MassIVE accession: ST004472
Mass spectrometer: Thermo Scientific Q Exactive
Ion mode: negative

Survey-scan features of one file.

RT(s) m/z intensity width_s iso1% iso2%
70 144.045 8.0e5 57 - -
72 134.047 1.2e6 22 6 2
84 75.008 1.1e6 31 3 4
117 98.949 1.1e6 10 - -
119 465.303 3.2e6 12 30 3
119 298.943 3.6e6 12 - -
119 293.179 1.6e6 11 - -
121 265.147 6.5e6 10 12 4
121 309.174 1.3e6 10 15 -
121 484.304 7.6e5 7 26 -
123 325.184 1.6e7 9 20 5
123 339.199 8.0e6 9 21 5
123 313.164 7.6e5 8 17 -
124 311.168 1.7e7 8 19 2
124 297.153 6.9e6 8 17 -
124 485.281 1.8e6 8 31 5
124 489.277 7.6e5 12 32 6
125 473.282 6.7e6 10 31 5
126 300.637 7.8e5 6 37 -
127 865.501 1.6e7 7 54 22
127 841.501 3.2e6 7 50 22
127 839.486 2.0e6 6 55 -
127 293.630 8.9e5 6 37 -
128 292.622 1.5e6 6 35 -
129 286.622 1.1e6 5 29 -
129 279.614 5.5e6 6 32 -
130 817.501 1.1e6 7 55 -
130 278.606 7.7e5 7 29 -
131 280.622 1.1e6 5 38 -
132 248.080 3.8e6 5 28 -
137 430.332 9.2e5 5 32 5
138 295.609 4.1e6 9 30 -
138 396.348 1.1e6 5 26 -
140 769.501 1.2e7 6 45 16
140 327.232 4.0e7 5 24 3
140 365.342 1.7e7 5 26 2
140 248.023 4.9e6 9 8 6
140 367.358 2.5e6 5 27 5
140 363.326 2.0e6 4 27 -
140 339.326 2.8e6 4 23 3
